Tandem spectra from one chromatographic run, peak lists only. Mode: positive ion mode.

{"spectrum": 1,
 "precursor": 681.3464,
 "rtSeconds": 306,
 "mz_array": [89.0574,125.0953,151.0760,181.1209,184.0723,199.1359,211.0945,215.1290,227.1292,323.2602,437.2131,493.2432,678.3932,678.8989,679.3268,679.3977,679.4589,681.3450],
 "intensity_array": [5,7,4,4,6,5,6,10,6,5,4,7,12,7,12,16,47,100]}

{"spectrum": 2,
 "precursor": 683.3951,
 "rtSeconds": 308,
 "mz_array": [89.0585,149.0608,184.0748,185.1169,215.1271,227.1299,267.1199,493.2386,664.3889,666.3483,679.4626,679.9093,680.3932,680.4620,680.8793,681.3457,681.4398,681.8883],
 "intensity_array": [8,10,18,8,21,10,12,11,8,9,26,15,16,24,13,100,13,11]}

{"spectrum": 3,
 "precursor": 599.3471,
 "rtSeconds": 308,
 "mz_array": [89.0586,125.0961,127.1094,135.0788,153.0895,199.1320,215.1264,227.1291,228.1346,245.1345,397.2257,411.2316,415.2318,581.3328,585.3230,596.3434,597.3239,597.8357],
 "intensity_array": [24,23,11,13,12,18,15,62,12,14,21,17,49,27,12,42,100,18]}

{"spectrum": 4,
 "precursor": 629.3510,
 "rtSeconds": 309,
 "mz_array": [125.0954,133.0880,171.1007,177.1107,189.1145,215.1258,225.1097,227.1283,299.1444,369.2256,387.2385,441.2511,469.2456,611.3415,612.3544,626.3307,626.3943,627.3460],
 "intensity_array": [44,30,38,31,30,47,31,54,37,34,76,42,42,100,27,91,27,97]}

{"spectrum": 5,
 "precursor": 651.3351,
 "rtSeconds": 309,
 "mz_array": [101.0548,133.0852,177.1103,199.1320,201.1230,215.1320,233.1450,241.1372,323.2557,463.2300,635.3662,637.3217,647.8568,648.3775,648.8729,649.3721,649.4416,651.3367],
 "intensity_array": [9,15,9,9,9,47,9,9,9,15,9,10,10,27,17,47,16,100]}

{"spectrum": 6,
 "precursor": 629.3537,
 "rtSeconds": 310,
 "mz_array": [133.0829,147.1190,171.1058,189.1118,199.1320,201.1095,215.1275,227.1308,237.1168,259.1595,277.1027,369.2229,469.2416,611.3477,626.3322,626.3737,627.3431,627.4060],
 "intensity_array": [24,21,21,23,26,16,38,51,16,15,19,34,24,43,48,40,100,20]}

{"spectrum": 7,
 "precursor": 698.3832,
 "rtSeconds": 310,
 "mz_array": [143.1074,153.0971,171.1048,177.1127,199.1324,201.1119,215.1277,303.1841,383.2299,403.2362,496.2632,509.2039,695.3763,695.4142,695.9020,696.3759,696.4231,698.3863],
 "intensity_array": [10,10,13,10,13,10,52,18,10,12,11,11,26,29,29,43,18,100]}

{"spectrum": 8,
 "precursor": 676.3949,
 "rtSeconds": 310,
 "mz_array": [89.0569,133.0823,184.0723,199.1328,215.1245,277.2127,335.2219,337.2371,339.2513,519.2906,537.2814,656.3704,661.3953,673.3571,673.8507,673.8905,674.3731,674.4193],
 "intensity_array": [19,21,14,19,100,14,14,17,20,15,13,14,14,29,26,14,35,21]}

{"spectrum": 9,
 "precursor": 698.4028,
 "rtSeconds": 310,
 "mz_array": [89.0593,133.0867,199.1338,215.1286,216.1310,221.1431,233.0770,239.1683,277.0946,293.2098,323.2567,391.2375,679.3962,694.4057,695.3323,695.3752,695.8940,696.3966],
 "intensity_array": [15,20,44,100,42,22,20,19,19,18,16,16,17,15,28,45,40,70]}

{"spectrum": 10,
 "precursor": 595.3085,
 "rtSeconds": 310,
 "mz_array": [125.0955,127.0726,133.0980,157.1017,162.1325,177.1127,199.1371,215.1264,221.2279,249.1509,407.1974,437.2155,591.8557,592.3442,592.8195,593.3112,593.3693,595.3099],
 "intensity_array": [7,5,7,5,5,7,10,13,5,6,9,9,7,11,5,28,9,100]}

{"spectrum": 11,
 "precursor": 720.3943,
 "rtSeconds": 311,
 "mz_array": [91.0538,184.0726,199.1316,215.1277,216.1280,221.1406,227.1272,303.1834,379.2074,517.3344,519.8000,641.3631,703.4210,717.3713,717.4374,717.9077,717.9345,718.4122],
 "intensity_array": [23,50,50,96,25,22,22,28,21,24,22,27,21,54,70,35,41,100]}

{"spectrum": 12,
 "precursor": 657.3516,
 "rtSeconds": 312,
 "mz_array": [89.0607,125.0948,171.1039,215.1299,227.1265,321.2396,397.2188,415.2328,451.2320,469.2427,470.2486,621.3314,622.3362,639.3333,640.3381,654.3719,654.8920,655.3695],
 "intensity_array": [17,28,31,23,96,21,60,100,23,76,27,22,22,40,20,42,42,64]}

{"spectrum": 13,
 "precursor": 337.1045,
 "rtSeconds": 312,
 "mz_array": [95.0532,99.0431,137.1270,174.1527,175.1457,191.1043,193.0945,215.0524,221.1559,234.1191,234.1419,245.0751,278.1363,299.1696,318.1442,335.1702,335.2209,337.1080],
 "intensity_array": [9,10,8,11,13,9,9,9,9,8,8,8,8,12,11,8,100,71]}

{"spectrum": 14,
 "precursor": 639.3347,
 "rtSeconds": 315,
 "mz_array": [81.0709,89.0567,99.0808,133.0876,199.1353,211.0914,227.1304,252.0818,324.2651,437.2137,451.2235,623.3410,625.3613,636.3753,636.8552,637.3519,637.3929,639.3380],
 "intensity_array": [5,3,3,3,3,5,6,3,4,6,11,4,3,8,6,9,8,100]}

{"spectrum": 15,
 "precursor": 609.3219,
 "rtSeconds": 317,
 "mz_array": [133.0845,137.0950,139.1129,145.0836,153.0925,154.0851,184.1257,245.1357,419.2243,421.2344,426.3235,427.3565,606.3350,606.3983,606.8588,607.3087,607.3973,609.3270],
 "intensity_array": [13,11,11,13,15,24,12,13,12,13,36,10,36,34,16,100,33,93]}

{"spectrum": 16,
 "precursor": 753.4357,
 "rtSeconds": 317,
 "mz_array": [89.0590,133.0864,184.0682,199.1292,215.1345,227.1334,411.2362,733.4136,749.4216,749.9039,749.9642,750.4270,750.4816,750.9327,751.3204,751.4170,751.4638,753.4305],
 "intensity_array": [29,13,11,13,13,14,14,12,24,15,11,46,22,11,11,46,22,100]}

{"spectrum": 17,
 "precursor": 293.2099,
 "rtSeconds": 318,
 "mz_array": [93.0684,97.0833,107.0793,120.0516,138.0901,160.0804,166.1019,179.0962,234.1608,241.0181,245.0777,251.1249,275.1604,275.2034,277.2086,284.0341,285.1463,293.2084],
 "intensity_array": [4,4,5,4,5,5,5,4,4,6,5,6,6,9,10,4,5,100]}

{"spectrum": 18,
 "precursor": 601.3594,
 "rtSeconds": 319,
 "mz_array": [125.0955,133.0851,137.0992,157.0854,161.0965,217.1443,227.1274,239.1751,253.1413,387.2433,395.2538,442.2418,581.3367,583.3418,589.3004,589.8552,598.3449,599.3732],
 "intensity_array": [18,17,17,13,16,11,20,18,13,11,11,11,11,17,16,11,20,100]}

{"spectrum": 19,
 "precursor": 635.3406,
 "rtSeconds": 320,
 "mz_array": [89.0580,221.1422,227.1294,239.1523,249.1092,277.1835,335.1925,365.1483,446.2491,447.2351,475.2326,616.3834,624.3933,632.3560,632.4115,632.8500,633.3655,635.3416],
 "intensity_array": [3,3,3,3,8,4,3,3,3,3,4,4,4,13,4,5,26,100]}

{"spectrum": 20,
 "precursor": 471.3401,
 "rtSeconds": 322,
 "mz_array": [81.0727,95.0866,121.1026,137.1441,143.1046,149.0942,155.1413,181.1018,184.0741,232.1562,299.2079,353.2670,436.2967,453.3329,469.2720,469.3053,469.3424,471.3339],
 "intensity_array": [10,9,12,9,14,9,15,10,11,9,9,9,9,25,15,23,12,100]}

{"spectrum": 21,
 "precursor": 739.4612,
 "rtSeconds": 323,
 "mz_array": [139.1116,171.1021,177.1150,199.1296,215.1287,227.1233,253.1393,483.3682,559.3298,723.3939,735.4310,735.4780,736.4200,736.9130,736.9557,737.4100,737.4987,739.4556],
 "intensity_array": [6,8,6,6,10,6,5,5,5,5,6,7,18,9,9,37,100,35]}

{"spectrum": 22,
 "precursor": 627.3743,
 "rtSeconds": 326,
 "mz_array": [125.0941,171.1006,199.1323,215.1245,227.1282,325.2748,397.2195,415.2324,439.2727,441.2506,443.2591,591.3538,609.3627,611.3532,624.0371,624.3464,625.3452,627.3713],
 "intensity_array": [17,36,21,31,52,16,34,46,44,18,16,16,30,17,100,82,71,42]}

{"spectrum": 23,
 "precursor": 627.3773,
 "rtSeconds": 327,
 "mz_array": [189.1154,199.1691,215.1284,227.1276,315.1975,397.2195,415.2319,437.2503,439.2749,443.2500,609.3615,611.3540,623.3431,624.0306,624.3437,625.0367,625.3465,627.3762],
 "intensity_array": [17,14,27,75,14,16,25,16,54,18,31,19,25,95,100,19,51,15]}

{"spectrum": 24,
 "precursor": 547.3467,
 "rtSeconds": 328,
 "mz_array": [133.0874,156.1101,171.1388,177.1114,193.1284,215.1323,257.1538,318.2161,323.2612,391.2204,528.3321,538.3510,544.3193,544.3807,544.7916,545.2869,545.3336,547.3464],
 "intensity_array": [5,5,5,10,6,6,7,5,5,5,5,6,5,6,5,9,29,100]}

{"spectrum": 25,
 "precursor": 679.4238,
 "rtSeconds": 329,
 "mz_array": [89.0585,107.0843,133.0844,177.1077,184.0725,215.1279,277.2171,323.2569,335.2241,433.3021,663.3585,668.4127,676.3817,676.8884,677.3966,677.4991,677.8885,679.4242],
 "intensity_array": [15,7,12,9,23,12,9,10,13,8,8,7,36,19,48,8,15,100]}

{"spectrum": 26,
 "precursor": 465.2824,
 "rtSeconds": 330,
 "mz_array": [95.0847,97.0963,99.0764,153.0927,157.0989,180.0999,189.1100,194.0940,211.0973,211.1431,245.1195,301.2188,309.1360,325.2769,337.2278,362.2174,463.2650,465.2833],
 "intensity_array": [11,9,7,8,9,7,7,11,6,7,7,6,9,12,7,8,16,100]}

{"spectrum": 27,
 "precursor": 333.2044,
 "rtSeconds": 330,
 "mz_array": [121.1032,127.0362,149.0594,158.1059,164.1095,207.0574,215.1227,220.1312,243.2171,251.1276,261.1556,271.2060,275.2038,293.2100,299.1472,331.1970,331.3381,333.2090],
 "intensity_array": [9,9,9,9,12,10,9,9,9,9,9,9,11,9,11,13,14,100]}

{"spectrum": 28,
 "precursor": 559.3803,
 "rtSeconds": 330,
 "mz_array": [133.0851,147.1148,165.1278,199.1278,205.1232,214.1420,261.2144,319.2236,400.2076,463.2946,525.3795,539.3370,541.3229,543.3293,556.3037,556.3574,557.3623,559.3806],
 "intensity_array": [3,4,2,3,3,2,3,3,3,3,3,4,3,3,5,6,34,100]}

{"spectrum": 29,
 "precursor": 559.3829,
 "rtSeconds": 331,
 "mz_array": [89.0582,125.0949,177.1104,227.1248,263.1818,266.1732,291.1842,319.2230,365.1477,385.2193,461.3047,465.3050,540.3547,541.3621,556.3522,557.3621,557.8287,559.3815],
 "intensity_array": [4,3,3,4,3,3,3,7,4,3,3,3,3,4,9,25,5,100]}

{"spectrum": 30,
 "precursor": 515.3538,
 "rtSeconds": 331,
 "mz_array": [80.0547,133.0798,184.0721,189.1234,195.0782,227.1254,271.2368,296.1950,319.2269,339.2036,339.2528,375.2880,413.2579,477.3308,512.3210,513.2644,513.3407,515.3506],
 "intensity_array": [4,5,7,6,4,9,4,4,7,5,5,4,5,4,10,4,51,100]}

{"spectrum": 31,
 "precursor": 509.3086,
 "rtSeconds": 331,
 "mz_array": [89.0577,133.0883,137.0971,143.1072,151.1119,208.1378,218.1509,241.1072,305.2484,309.2525,319.2285,325.2755,492.2972,495.3169,506.7686,507.2820,507.3181,509.3077],
 "intensity_array": [7,7,10,7,6,6,5,6,7,5,6,11,5,7,5,8,7,100]}

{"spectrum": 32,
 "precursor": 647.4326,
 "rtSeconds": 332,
 "mz_array": [89.0559,131.0862,139.0749,151.1098,171.1383,215.1291,223.1473,227.1284,259.1703,303.1710,351.2516,628.4296,644.3864,644.8651,645.3440,645.4037,645.8729,647.4318],
 "intensity_array": [7,8,6,9,8,7,8,10,6,7,11,8,17,7,15,56,12,100]}

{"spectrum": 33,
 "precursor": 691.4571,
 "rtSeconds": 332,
 "mz_array": [89.0599,171.1027,173.0938,177.1134,184.0732,199.1324,215.1229,389.2387,533.2980,605.3300,677.4128,687.8599,688.3278,688.4066,688.8925,689.3936,689.4398,691.4579],
 "intensity_array": [11,13,12,10,21,15,16,11,14,14,10,11,12,27,11,36,89,100]}

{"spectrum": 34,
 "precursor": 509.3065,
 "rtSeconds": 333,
 "mz_array": [89.0545,123.0821,130.0793,133.0880,145.0177,153.1248,255.1310,277.1915,312.2195,371.2035,425.7617,460.2640,477.3146,493.2733,506.7805,507.3045,507.3234,509.3072],
 "intensity_array": [7,7,7,9,9,7,10,9,7,13,7,7,7,8,9,12,13,100]}

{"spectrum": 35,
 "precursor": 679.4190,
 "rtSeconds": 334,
 "mz_array": [89.0570,133.0898,184.0788,199.1339,215.1277,229.1439,337.2393,491.3133,653.3878,658.4166,675.8870,676.3917,676.8947,677.3526,677.3969,677.4914,677.8745,679.4203],
 "intensity_array": [3,4,7,4,6,4,4,6,4,4,5,13,4,22,23,4,5,100]}

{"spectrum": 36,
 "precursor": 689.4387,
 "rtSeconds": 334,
 "mz_array": [133.0842,177.1122,201.0880,217.1212,227.1281,315.1941,323.2544,473.2299,485.3300,525.2614,547.3084,655.3915,686.4293,686.8884,687.0654,687.3436,687.4307,689.4457],
 "intensity_array": [23,31,18,25,29,18,22,18,21,38,21,18,96,52,18,51,57,100]}

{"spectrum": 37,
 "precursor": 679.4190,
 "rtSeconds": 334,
 "mz_array": [133.0836,177.1087,184.0723,189.1074,215.1273,227.2002,393.2000,437.2534,453.2690,491.3079,640.4086,659.4021,675.8961,676.3912,676.8984,677.3558,677.8958,679.4153],
 "intensity_array": [5,5,11,5,6,5,3,3,3,12,3,4,5,15,4,36,5,100]}

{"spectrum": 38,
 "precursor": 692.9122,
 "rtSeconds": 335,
 "mz_array": [83.0837,133.0848,171.1070,177.1215,183.0780,215.1315,219.1019,323.2600,337.2398,503.3338,689.4009,689.4446,689.8741,690.3868,690.4433,690.8932,691.3989,692.9112],
 "intensity_array": [19,39,20,27,19,40,20,20,22,21,43,52,22,69,77,22,100,77]}

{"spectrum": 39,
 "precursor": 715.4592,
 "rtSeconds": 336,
 "mz_array": [133.0948,171.0956,189.1115,215.1286,227.1297,308.2683,321.2390,387.2383,399.2362,409.2664,527.3408,541.3373,579.3523,597.3691,712.4142,712.4538,713.4247,713.9163],
 "intensity_array": [20,19,18,55,32,20,20,55,27,20,19,23,26,23,56,49,100,18]}

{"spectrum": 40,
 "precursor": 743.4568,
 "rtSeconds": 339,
 "mz_array": [211.1352,227.1277,227.2003,293.2120,397.2133,399.2392,415.2320,519.3315,537.3481,569.3271,708.4293,725.4324,726.4477,739.4279,740.4204,740.4443,741.4473,741.9307],
 "intensity_array": [37,99,40,67,34,47,100,34,59,40,33,43,48,42,78,78,74,37]}

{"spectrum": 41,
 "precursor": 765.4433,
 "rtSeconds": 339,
 "mz_array": [151.1105,171.0963,215.1269,227.1308,227.2033,321.1183,437.2158,577.3420,579.3334,744.9497,761.4377,761.4921,761.9313,762.4630,763.4361,763.5422,763.9425,765.4404],
 "intensity_array": [7,6,7,7,8,5,7,10,5,6,12,5,8,15,29,9,10,100]}

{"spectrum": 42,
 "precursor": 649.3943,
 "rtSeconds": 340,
 "mz_array": [101.0624,163.1022,177.1123,199.1264,207.1394,263.2436,275.2057,307.2635,372.0393,629.9062,645.8844,646.3842,646.4342,646.8849,647.3780,647.4327,647.8819,649.3926],
 "intensity_array": [9,9,11,11,9,9,8,31,12,9,8,35,13,21,67,63,13,100]}

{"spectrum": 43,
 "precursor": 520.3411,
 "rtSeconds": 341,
 "mz_array": [89.0603,133.0844,184.0731,185.0795,227.1334,307.2634,308.2696,339.2558,415.2696,477.7252,497.4129,513.7883,517.3171,517.3701,517.8226,518.3191,518.3984,520.3345],
 "intensity_array": [17,7,100,8,7,13,6,5,5,6,5,5,52,8,43,20,7,69]}

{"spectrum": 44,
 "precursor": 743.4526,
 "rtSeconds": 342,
 "mz_array": [89.0580,153.0911,171.0994,227.1267,227.2010,228.1295,321.2450,397.2235,399.2336,415.2374,416.2368,537.3284,569.3329,570.3470,707.4410,739.9325,740.4294,741.4295],
 "intensity_array": [24,32,35,100,31,23,22,30,23,54,20,26,35,29,25,24,36,53]}

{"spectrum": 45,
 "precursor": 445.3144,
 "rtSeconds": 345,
 "mz_array": [129.0738,184.0649,202.9636,205.1364,220.9720,254.1379,261.2273,277.2167,308.2690,333.0633,333.0993,357.2474,383.1576,425.2984,425.3390,427.3638,443.3166,445.3170],
 "intensity_array": [4,4,7,4,18,4,6,4,5,4,17,4,4,5,4,5,10,100]}

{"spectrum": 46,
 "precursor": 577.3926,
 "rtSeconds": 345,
 "mz_array": [89.0606,131.0732,133.0838,133.0993,134.0882,159.0763,179.1075,245.2366,249.1857,263.2399,281.2461,305.2054,307.2660,321.2434,570.3129,575.3104,575.3611,577.3888],
 "intensity_array": [11,5,11,11,6,6,7,6,5,9,7,6,17,5,5,9,10,100]}

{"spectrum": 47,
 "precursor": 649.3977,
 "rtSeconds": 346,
 "mz_array": [89.0568,95.0835,133.0877,171.1373,189.0447,227.1986,263.2332,307.2635,308.2706,468.3218,629.3953,630.3950,646.3932,646.8799,647.3521,647.3845,647.8787,649.3961],
 "intensity_array": [17,10,14,15,9,9,14,28,9,9,21,11,35,19,49,57,9,100]}

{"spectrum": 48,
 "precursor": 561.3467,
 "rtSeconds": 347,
 "mz_array": [81.0708,95.0862,97.1023,119.0871,145.0916,227.1292,245.2245,246.2347,307.2602,308.2548,371.2700,393.2119,525.3732,549.8227,558.3358,558.8329,559.3305,559.3810],
 "intensity_array": [17,19,20,26,32,25,16,15,82,18,15,22,16,23,80,47,100,97]}

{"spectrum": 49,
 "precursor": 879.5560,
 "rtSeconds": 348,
 "mz_array": [145.0172,167.1073,215.1465,229.1400,307.2629,391.1425,405.2505,449.2581,781.5157,782.5302,819.4444,821.4491,875.5403,876.5242,877.0440,877.4552,877.5473,879.5618],
 "intensity_array": [2,4,3,3,5,3,2,2,5,3,3,3,6,8,5,6,14,100]}

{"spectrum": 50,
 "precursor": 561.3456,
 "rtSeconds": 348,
 "mz_array": [111.0752,133.0885,177.1134,227.1261,233.0657,245.1429,263.2389,307.2616,308.2670,410.2339,523.4000,541.3420,543.3238,558.3346,558.8353,559.3231,559.3809,561.3412],
 "intensity_array": [5,6,7,12,6,8,13,19,7,7,6,9,6,37,28,22,23,100]}

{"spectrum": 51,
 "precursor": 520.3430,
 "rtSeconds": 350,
 "mz_array": [81.0698,95.0512,104.1080,124.9996,133.0906,184.0722,271.1421,307.2505,369.2376,496.2948,499.3269,503.3318,512.2939,517.3168,517.8195,518.3181,518.8275,520.3386],
 "intensity_array": [5,4,13,7,5,37,5,5,5,5,7,9,7,34,22,18,5,100]}

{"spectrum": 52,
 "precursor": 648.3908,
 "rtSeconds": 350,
 "mz_array": [89.0608,107.0817,113.0606,133.0846,221.1420,245.2309,323.2521,457.3770,611.4351,629.8840,637.4020,645.0141,645.4160,645.8619,645.9097,646.3682,646.8695,648.3844],
 "intensity_array": [20,18,17,26,29,22,20,18,19,25,17,17,100,19,28,53,27,63]}

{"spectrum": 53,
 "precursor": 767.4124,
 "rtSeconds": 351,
 "mz_array": [83.0848,171.0989,199.1293,277.2184,321.2439,323.2544,437.2181,604.3822,729.4314,763.4194,763.4854,763.9310,764.3550,764.4152,764.4551,764.4882,764.9562,765.4437],
 "intensity_array": [13,23,15,13,15,18,14,13,14,19,21,15,15,24,27,35,30,100]}

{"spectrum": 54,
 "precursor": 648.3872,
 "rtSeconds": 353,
 "mz_array": [99.0767,133.0865,189.1105,215.1241,223.1299,279.2305,301.1503,307.2675,323.2634,324.2652,488.3593,503.2866,628.3920,637.8941,645.3962,646.4085,646.8870,648.3926],
 "intensity_array": [14,21,12,12,17,18,12,15,22,12,18,14,12,15,37,45,15,100]}

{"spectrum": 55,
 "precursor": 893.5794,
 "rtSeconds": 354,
 "mz_array": [133.0904,159.0907,199.1316,200.1447,215.1278,227.1295,317.1574,321.2428,595.3222,877.5155,889.5374,890.4482,890.4896,890.5452,890.6573,891.5151,892.0391,893.5762],
 "intensity_array": [4,4,4,6,8,5,4,4,5,4,10,4,5,8,5,14,4,100]}

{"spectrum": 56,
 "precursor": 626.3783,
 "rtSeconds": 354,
 "mz_array": [89.0592,133.0883,245.9368,289.9348,290.9278,307.2641,323.2563,329.9499,477.9904,540.0095,541.0035,589.4412,622.0261,623.0309,623.3698,624.0343,624.3525,626.3719],
 "intensity_array": [6,5,5,4,3,4,8,4,3,3,3,4,8,100,6,19,3,28]}

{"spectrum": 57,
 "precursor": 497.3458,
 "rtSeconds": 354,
 "mz_array": [83.0859,133.0830,157.0880,184.0461,184.0750,209.1212,235.1560,279.2340,305.2425,307.2249,307.2631,323.2553,479.3379,494.2945,494.7850,495.3218,495.8093,497.3456],
 "intensity_array": [5,5,2,3,12,2,2,3,3,2,7,6,5,8,2,14,2,100]}

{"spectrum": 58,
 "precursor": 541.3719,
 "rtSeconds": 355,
 "mz_array": [89.0583,117.0626,133.0968,153.1289,227.1312,323.2582,324.2636,357.2247,371.2318,379.1993,409.1016,527.3047,538.3196,538.7802,538.8246,539.3213,539.8329,541.3714],
 "intensity_array": [2,2,3,2,2,3,2,2,2,2,2,2,9,2,11,19,2,100]}

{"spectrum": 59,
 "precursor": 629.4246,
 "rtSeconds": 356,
 "mz_array": [81.0300,89.0586,109.1031,133.0844,133.1019,135.0775,177.1178,307.2601,323.2551,539.2930,611.3787,611.4241,626.3724,626.8755,627.3796,627.4730,627.8729,629.4251],
 "intensity_array": [2,7,5,5,3,3,4,5,13,3,3,2,48,33,17,2,9,100]}

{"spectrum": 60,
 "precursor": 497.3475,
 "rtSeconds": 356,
 "mz_array": [89.0607,133.0978,184.0726,223.0943,227.1252,245.1352,251.2424,307.2627,313.2829,323.2535,351.7012,446.2846,479.3524,481.2437,494.2962,494.8000,495.3280,497.3456],
 "intensity_array": [2,3,12,2,2,2,2,7,2,2,2,2,2,2,7,5,9,100]}
